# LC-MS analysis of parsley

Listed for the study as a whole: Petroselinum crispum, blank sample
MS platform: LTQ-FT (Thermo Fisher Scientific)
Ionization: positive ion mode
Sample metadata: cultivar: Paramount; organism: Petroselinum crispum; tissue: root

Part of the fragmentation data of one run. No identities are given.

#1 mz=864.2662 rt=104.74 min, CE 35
strong (>30%): 847.5425 281.2502 355.1985 356.1438 848.8188 735.4980 820.2239 633.6531 446.2631 371.8345 430.1358 619.1398 790.4691 815.7017

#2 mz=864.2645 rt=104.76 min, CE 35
strong (>30%): 355.2393 847.5225 848.7046 792.1760 623.6613 574.2038 779.0462 669.7432 815.3052 341.0669
medium (5-30%): 569.7935 837.9951 734.0527 647.6174

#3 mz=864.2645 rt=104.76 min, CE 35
strong (>30%): 355.1084 847.5910 846.8745 340.9794 776.7266 819.8514 807.8611 503.3948 324.8953 329.2200 519.1065 371.0920 444.8044 566.4676

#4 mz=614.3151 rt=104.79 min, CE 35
strong (>30%): 595.5479 596.5082 553.6212 567.5705 597.7454
medium (5-30%): 525.4848 441.4050 569.5203 552.4858 555.7419 499.6112 581.3358 539.2474 439.2842

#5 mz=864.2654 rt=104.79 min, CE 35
strong (>30%): 355.1379 847.8493 635.5585 356.1195 446.0508 683.2606 807.7878 502.9310 806.7011 371.9827 820.6616 661.6124 281.0091 341.3477

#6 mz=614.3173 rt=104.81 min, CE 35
strong (>30%): 595.4271 596.6410 567.6053 553.4636 539.4365
medium (5-30%): 525.5438 569.4821 586.5370 555.8351 581.4819 568.7607 441.3175 554.9846 425.1878

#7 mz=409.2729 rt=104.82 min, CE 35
strong (>30%): 299.2261 391.3434
medium (5-30%): 193.1277 243.1600 282.2010 225.2104 281.2388 199.1393 351.2503
weak (<5%): 267.1606 373.4355 283.2110 201.1374 363.3853

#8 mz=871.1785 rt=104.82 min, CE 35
strong (>30%): 853.7880 813.7554 811.5578 854.7817
medium (5-30%): 828.9302 737.1694 671.4473 784.2352 825.7137 558.0818 836.0554 593.3011 409.1861 403.2927

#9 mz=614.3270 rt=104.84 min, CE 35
strong (>30%): 596.5513 595.4633 567.6231 555.5271 553.2317
medium (5-30%): 525.3664 515.4879 297.1965 569.7272 585.5908 481.3575 554.2646 251.1271 541.4821

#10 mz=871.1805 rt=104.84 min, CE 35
strong (>30%): 854.7615 784.6666 814.7422 826.4479 855.8472 840.5807 812.9426
medium (5-30%): 773.6453 815.7139 828.4967 786.6230 563.7966 798.6883 439.2614

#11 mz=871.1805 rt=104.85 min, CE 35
strong (>30%): 853.7017 854.6907 813.7722
medium (5-30%): 825.6986 599.4901 649.5374 814.8573 799.4501 811.7945 779.5981 767.8124 703.4026 564.4424 533.4360

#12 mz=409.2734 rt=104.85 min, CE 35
strong (>30%): 299.3334 391.3453
medium (5-30%): 390.4206 282.2036 243.1534 193.1155 351.2330 281.2404 225.0965 199.1570 283.2909
weak (<5%): 267.2061 271.2401 201.1816

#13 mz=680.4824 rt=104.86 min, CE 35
strong (>30%): 661.8042 624.4604 662.6312 623.3523 524.6441
medium (5-30%): 336.1321 550.2859 663.5169 605.0435 592.5237 531.7723 619.6307 287.2498 622.0423

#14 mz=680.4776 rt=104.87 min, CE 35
strong (>30%): 662.6628 661.6810
medium (5-30%): 643.6818 574.0085 645.5269 303.0605 620.2902 623.4176 288.0840 365.2495 622.5914 221.2402 550.4224 529.3135

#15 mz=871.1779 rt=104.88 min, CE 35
strong (>30%): 853.9413 811.1252 517.3040 813.8763 697.6932 739.6504 473.4861 824.1751 855.0623 811.9879
medium (5-30%): 593.1646 507.1984 477.1884 825.8218

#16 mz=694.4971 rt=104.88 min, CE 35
strong (>30%): 633.7226 676.6657 631.7096 675.7651 495.3449 509.5975 577.4074 549.9852 575.6962 649.6407 547.6053 568.2701 499.3684 524.3015

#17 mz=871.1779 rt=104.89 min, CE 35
strong (>30%): 855.7639 854.7245 814.8495 784.8807 812.6035
medium (5-30%): 545.1144 828.7068 815.7465 811.1157 683.7990 644.6852 532.2772 685.8012 309.7544

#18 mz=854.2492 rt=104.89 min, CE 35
strong (>30%): 835.5513 836.4223 657.5365 795.8869 435.3568 810.1860
medium (5-30%): 658.4507 807.5125 523.5446 765.6182 749.6799 723.2802 611.6404 464.6876

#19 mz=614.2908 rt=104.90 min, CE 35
strong (>30%): 595.5578 596.4662 553.4359 568.5294
medium (5-30%): 555.5627 347.2000 509.3732 570.3975 569.6181 481.4550 484.2407 483.3346 425.2834 597.5810

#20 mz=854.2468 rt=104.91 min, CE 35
strong (>30%): 835.9719 835.2766 836.8275 810.7142 657.5942 779.4478 792.7050 503.2347 796.8461 809.4252 723.9221 766.8222 534.3918 808.6733

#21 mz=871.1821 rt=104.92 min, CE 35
strong (>30%): 854.7922 855.7853 785.7269 812.9130 812.1860 815.0308 828.1133 840.5719
medium (5-30%): 635.4518 744.8718 301.1404 556.6160 826.4555 700.7073

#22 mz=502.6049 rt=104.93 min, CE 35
strong (>30%): 484.3347 485.4311 444.4026 350.2725
medium (5-30%): 390.4143 443.3733 472.8020 393.1568 402.4149 348.3471 457.4470 314.0893 416.0719 488.4554

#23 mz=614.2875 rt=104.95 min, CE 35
strong (>30%): 595.4445 567.5745 596.5416 347.2417
medium (5-30%): 553.4725 555.4849 569.7808 425.2307 469.4464 568.6243 525.4092 423.5146 539.3229 542.4541

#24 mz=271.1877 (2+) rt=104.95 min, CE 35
strong (>30%): 253.2201 137.0261
medium (5-30%): 243.1087 201.1457 203.2045 215.2087 197.1592 211.1842 252.4135 189.2718 172.9650 213.2397 228.5292 153.0676

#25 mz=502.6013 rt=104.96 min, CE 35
strong (>30%): 484.4705
medium (5-30%): 393.2288 485.5947 426.4178 354.3533 445.4530 473.3741 305.1975 440.6691 459.6973 384.2040 420.6759 252.0716 292.3145

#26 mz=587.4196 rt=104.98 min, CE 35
strong (>30%): 569.6213 570.6257
medium (5-30%): 409.4215 568.6492 486.4051 526.5976 262.1375 552.5617 543.5391 529.5834 392.3882 541.6823 527.5629 432.4692

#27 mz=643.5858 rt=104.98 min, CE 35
strong (>30%): 625.5102 585.5826 624.8061 555.6330 583.2453
medium (5-30%): 581.6575 611.4199 383.3204 626.4383 599.5994 584.8143 335.3830 321.3865 612.4877

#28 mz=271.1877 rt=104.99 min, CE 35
strong (>30%): 253.2967 243.0978 197.1050
medium (5-30%): 229.2208 211.0877 123.0572 213.1978 203.2243 235.1291 215.0275 254.1876 201.0540 179.1840 227.2385

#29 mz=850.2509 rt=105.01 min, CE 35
strong (>30%): 831.7186 789.6199 769.4285 832.7512 568.2440 813.5038 775.6514 719.5897 595.4340 720.6127 806.4666 703.6613 519.5367 563.4686

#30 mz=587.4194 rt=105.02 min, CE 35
strong (>30%): 569.5275 570.5126
medium (5-30%): 409.2734 345.2387 526.4609 262.1866 486.5272 529.5170 348.3286 568.5712 552.6331 541.4710 542.6779 527.5385

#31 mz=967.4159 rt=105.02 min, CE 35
strong (>30%): 948.7675 949.8162 909.9048 906.6874 683.3540 921.3264 879.3495 811.6846
medium (5-30%): 792.4199 827.7282 767.6260 725.7663 793.9668 907.5297

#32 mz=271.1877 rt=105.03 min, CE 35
strong (>30%): 253.1822 123.0827 228.9805
medium (5-30%): 171.1145 197.0503 243.1130 238.8919 215.1589 212.2334 203.0228 213.2176 145.0033 256.0159 225.2224

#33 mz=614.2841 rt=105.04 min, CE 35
strong (>30%): 347.2433 595.6246 544.5817 499.2704
medium (5-30%): 523.4697 571.1424 432.3795 360.9827 473.5630 596.4738 348.1901 475.2362 317.3209 560.5081

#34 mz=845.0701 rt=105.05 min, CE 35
strong (>30%): 826.0110 686.6419 791.8414 827.4545
medium (5-30%): 711.4199

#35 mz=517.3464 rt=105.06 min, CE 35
strong (>30%): 499.2692 498.5843 475.4846 194.9324 391.4711 424.3880 221.0418 260.1497 340.9048 476.3681 365.1486 373.3100 445.7264 211.0542

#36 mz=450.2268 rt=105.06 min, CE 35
strong (>30%): 335.1792 431.3808 434.4587 337.3117 311.0776 338.2009 421.4426 432.3628 403.3584 196.2143 422.3770 351.0971
medium (5-30%): 419.4791 233.2888

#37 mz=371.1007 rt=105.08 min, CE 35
strong (>30%): 355.0901

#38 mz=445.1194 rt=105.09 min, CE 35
strong (>30%): 429.0508
medium (5-30%): 341.0396
weak (<5%): 399.1125 358.8634

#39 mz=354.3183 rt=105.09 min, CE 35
strong (>30%): 313.1935 331.0597 267.0768
medium (5-30%): 295.2094 284.9858
weak (<5%): 129.0516

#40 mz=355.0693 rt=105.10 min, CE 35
strong (>30%): 267.0321 313.2043 331.0901
medium (5-30%): 285.0111 314.2350 332.2329
weak (<5%): 339.2338 295.2197

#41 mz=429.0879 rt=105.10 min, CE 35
strong (>30%): 341.0486
medium (5-30%): 358.6596
weak (<5%): 387.7472

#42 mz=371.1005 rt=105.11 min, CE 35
strong (>30%): 355.1152

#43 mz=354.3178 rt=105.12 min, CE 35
strong (>30%): 313.1625 331.1245 267.1175
medium (5-30%): 284.9996 295.3136

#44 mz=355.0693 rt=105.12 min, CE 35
strong (>30%): 267.0053 313.2555
medium (5-30%): 331.0885 284.9361 314.2123 332.1556
weak (<5%): 339.0716 295.2103

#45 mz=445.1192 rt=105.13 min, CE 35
strong (>30%): 429.0697
medium (5-30%): 341.0544
weak (<5%): 403.4554 182.0256 427.1397 398.9758 358.7789

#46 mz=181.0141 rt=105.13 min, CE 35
strong (>30%): 140.0055
medium (5-30%): 166.0995 152.9538 163.0752
weak (<5%): 153.9010 137.0964 164.9334 157.9505 164.0498

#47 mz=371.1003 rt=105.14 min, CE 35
strong (>30%): 355.1302
medium (5-30%): 329.7737
weak (<5%): 347.8294

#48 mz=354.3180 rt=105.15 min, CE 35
strong (>30%): 313.1340 331.1907
medium (5-30%): 267.0045 295.3145
weak (<5%): 313.9660 284.8749

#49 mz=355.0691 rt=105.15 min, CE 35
strong (>30%): 267.0578 331.0966
medium (5-30%): 284.9977 312.9515 332.0917 339.1653 295.2517
weak (<5%): 337.2815 296.2812 326.2437 129.0836

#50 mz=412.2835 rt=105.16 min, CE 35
strong (>30%): 337.2918 394.1868 395.1894
medium (5-30%): 319.2960 366.1870 368.2604 173.9489 396.2766 371.0593 367.2403 227.2001 384.2851
weak (<5%): 241.1714 213.2284

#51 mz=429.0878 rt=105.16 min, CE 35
strong (>30%): 341.0526 387.7497
medium (5-30%): 411.0905 410.2214 388.8215 413.0321
weak (<5%): 405.8208 419.4596 344.7142 417.7311 384.7609 408.0908 393.2925 404.9917

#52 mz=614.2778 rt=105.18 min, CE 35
strong (>30%): 572.7870 595.7283 590.7122 591.5369 598.8272 573.8128
medium (5-30%): 593.5034 596.4405 578.5642 554.2332 552.1389 570.7131 605.6397 572.0114

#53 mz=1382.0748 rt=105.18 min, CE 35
strong (>30%): 1362.5303 1354.1471 1202.1702

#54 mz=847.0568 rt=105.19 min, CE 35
strong (>30%): 805.3866 838.5891 832.5118 741.5735 784.3738 786.5110 828.5187 801.5646 829.5034 603.2943 694.4690 804.0179 831.6119 823.1718

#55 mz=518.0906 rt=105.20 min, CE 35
strong (>30%): 503.1105 476.7542 499.2781 500.2438 487.0296 502.2357 477.8233
medium (5-30%): 490.4656 489.3541 497.3353 471.1426 475.0380 472.0828 220.9629

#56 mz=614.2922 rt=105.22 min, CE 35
strong (>30%): 572.6284 573.6579 595.7311 604.6636 523.7060
medium (5-30%): 598.8867 601.5681 605.7874 599.9249 594.9623 596.6694 568.3610 593.3915 569.1987

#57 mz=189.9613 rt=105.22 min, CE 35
strong (>30%): 171.9011
weak (<5%): 148.9384

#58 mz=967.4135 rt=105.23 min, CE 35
strong (>30%): 798.6044 812.9661 938.2825 926.5560 464.3196 835.7968 942.1387 944.3865 957.8877 950.0226 937.4448 951.7761 775.6422 803.1669

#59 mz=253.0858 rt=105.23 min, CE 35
strong (>30%): 234.9031 212.0209 225.1458 150.9756
medium (5-30%): 197.1980 209.0765 210.1391 224.1611 229.8396 238.0739 212.8873 156.9813 128.9858 236.0646

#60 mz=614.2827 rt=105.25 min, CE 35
strong (>30%): 595.5851 572.7495 596.6024 572.0455 590.6810 573.6993
medium (5-30%): 598.9048 541.7266 583.8448 599.9039 584.8179 554.2877 569.9869 593.5501

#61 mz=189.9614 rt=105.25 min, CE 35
strong (>30%): 171.9081
weak (<5%): 148.9969

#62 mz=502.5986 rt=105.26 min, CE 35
strong (>30%): 484.3615 487.2151 461.8102 460.8278
medium (5-30%): 485.1080 488.2352 486.0687 481.6595 466.3522 474.3861 493.0459 483.7056 471.2857 488.9298

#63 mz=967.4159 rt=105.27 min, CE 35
strong (>30%): 949.1331 927.7620 923.6289 916.6196 934.3964 639.9648
medium (5-30%): 926.4668 955.0076 541.2661 819.7292 909.3806 823.6356 952.6417 967.4123

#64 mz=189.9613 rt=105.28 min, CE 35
strong (>30%): 171.8932
weak (<5%): 148.8482

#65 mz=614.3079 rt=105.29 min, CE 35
strong (>30%): 595.6506 599.1004 596.6811 599.7778 572.8239
medium (5-30%): 606.2109 568.8622 567.7643 603.6400 569.6448 598.2315 584.8918 605.1898 577.9018

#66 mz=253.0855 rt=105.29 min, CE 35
strong (>30%): 234.9573
medium (5-30%): 211.9781 225.2560 226.2861 151.0717 145.0685 238.0779 152.0692 196.1195 172.8037 235.8781
weak (<5%): 104.8982 209.0709 146.1442

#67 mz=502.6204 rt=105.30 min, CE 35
strong (>30%): 484.4171 487.1090 461.8544 485.4582 482.3050
medium (5-30%): 483.8042 488.1876 479.8242 460.8263 493.7055 466.3227 475.4662 458.1883 477.7113

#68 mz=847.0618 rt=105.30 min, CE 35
strong (>30%): 833.0370 831.8846 838.2287 801.5504 829.5110 835.5804 819.6838 805.4912 816.2221 732.8754 791.6431 653.7867 810.6993 809.9730

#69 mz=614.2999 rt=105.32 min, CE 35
strong (>30%): 595.7957 596.6846 598.7892 605.1671 599.9357 572.7056 593.2352
medium (5-30%): 571.8894 578.0152 573.8459 568.0457 594.5346 523.9520 570.0648

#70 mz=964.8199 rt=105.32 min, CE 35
strong (>30%): 918.3792 897.0984 892.5961 943.1057 874.5374 919.7183 941.2522 899.6103 870.9219 942.1575
medium (5-30%): 891.4029 768.4133 928.1547 919.0618

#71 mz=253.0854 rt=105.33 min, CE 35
strong (>30%): 234.8783 225.0497 150.9674
medium (5-30%): 211.9548 238.2351 224.1691 235.9528 197.0096 211.0845 145.0203 210.2166 237.1237
weak (<5%): 208.9286 128.8658

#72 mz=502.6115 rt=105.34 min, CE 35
strong (>30%): 484.3974 487.2955 461.8422
medium (5-30%): 482.2278 486.4442 488.3336 483.6667 460.9815 459.5426 494.0418 485.4309 479.8366 438.8664 493.1188

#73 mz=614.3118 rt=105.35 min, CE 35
strong (>30%): 595.6848 590.6099 596.5994 572.7759
medium (5-30%): 604.6761 567.8449 611.1783 588.1943 598.8678 605.4719 585.0766 593.8552 540.8824 588.8778

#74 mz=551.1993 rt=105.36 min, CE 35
strong (>30%): 533.2872 536.1945 532.5523
medium (5-30%): 509.9755 515.3423 509.2875 495.1948 506.9332 505.3221 541.7757 531.3159 537.3841 490.3712 507.9340

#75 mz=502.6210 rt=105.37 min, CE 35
strong (>30%): 484.2180 487.2218
medium (5-30%): 485.1533 461.8204 493.1046 486.2607 471.0341 474.9001 458.6610 488.1634 466.3686 457.4616 481.7333 488.9359

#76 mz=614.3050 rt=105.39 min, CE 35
strong (>30%): 595.7162 598.8329 596.6807 594.4245
medium (5-30%): 593.4240 573.7822 604.4755 591.2219 605.4947 539.5600 567.9918 592.2144 572.6069 599.8411

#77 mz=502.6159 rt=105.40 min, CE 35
strong (>30%): 487.2259 484.0931 484.8485
medium (5-30%): 486.1483 488.2151 459.7170 461.1642 493.5925 482.4696 471.0840 474.9922 458.0858 461.9258 466.3963

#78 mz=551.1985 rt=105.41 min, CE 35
strong (>30%): 533.2758 536.1690 532.6480 509.2702
medium (5-30%): 506.6556 509.9456 507.6106 515.4417 533.9974 524.8156 541.6512 531.0889 495.2402 355.1207

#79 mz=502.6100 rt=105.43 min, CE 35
strong (>30%): 487.2692 484.0914 484.9587 460.0214 486.4955
medium (5-30%): 459.0623 488.1571 482.2571 493.8754 460.9585 479.9809 477.4182 492.9040 461.9318

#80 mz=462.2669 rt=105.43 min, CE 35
strong (>30%): 337.3483 418.9231
medium (5-30%): 193.0865 443.8085 207.0495 420.8666 444.8084 319.3626 388.8884 452.7335 421.7694 376.8620 417.9399 447.8052

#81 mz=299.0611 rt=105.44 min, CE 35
strong (>30%): 280.9307
medium (5-30%): 289.7400 283.0555 270.8950 281.9478
weak (<5%): 268.9237 271.9239 258.0005 254.1359 278.1109 255.1884

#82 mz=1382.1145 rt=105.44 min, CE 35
strong (>30%): 1051.2463 1352.2837 1152.7327 1264.0093 1376.8013

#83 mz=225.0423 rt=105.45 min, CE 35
strong (>30%): 208.9700 206.9282
medium (5-30%): 211.0120
weak (<5%): 197.1690 210.0954 180.9390 183.2001

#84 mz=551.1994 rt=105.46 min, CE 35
strong (>30%): 533.2175 536.2761
medium (5-30%): 515.2739 507.8852 505.3214 506.9301 537.4330 509.2337 542.0292 495.3755 509.9296 534.1235 531.7675 500.2863

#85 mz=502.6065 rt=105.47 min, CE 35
strong (>30%): 487.1740 484.1425
medium (5-30%): 484.7440 493.5940 488.0656 461.0756 482.2027 458.8938 441.8844 486.1504 474.6785 459.9383 470.9977 461.7782

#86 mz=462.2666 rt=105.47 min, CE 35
strong (>30%): 337.3182 418.9579 319.3136 443.8498
medium (5-30%): 192.9376 388.8389 376.8770 420.9391 444.7557 207.1124 418.1833 436.7294 447.8524 446.9874

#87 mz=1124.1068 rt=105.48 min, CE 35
strong (>30%): 992.2302 1085.8788 892.4493 778.1062
medium (5-30%): 990.0989 1079.5452 1087.0654 1020.8745 1043.3889 1034.5999 605.3246 1108.4282 880.4565 1109.3433

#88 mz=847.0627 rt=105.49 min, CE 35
strong (>30%): 828.4006 757.9099 810.0274 829.1252 787.7375 832.8427 801.7108 756.6423 815.0256 842.6271 802.5737 772.7129 744.1626 803.6007

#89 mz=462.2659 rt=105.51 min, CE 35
strong (>30%): 337.2866 418.8782 443.9967
medium (5-30%): 388.8938 446.8221 420.8278 319.3457 192.9635 376.8662 444.8676 421.7863 207.0819 452.6911 449.6874

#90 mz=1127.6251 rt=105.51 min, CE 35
strong (>30%): 1104.6907 1041.0605 1053.3689 922.7653 1065.9191 1084.1226
medium (5-30%): 1037.6194 1056.2190 1047.6451 906.7637

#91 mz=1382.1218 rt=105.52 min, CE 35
strong (>30%): 1217.2659 1293.4780
medium (5-30%): 1367.0499
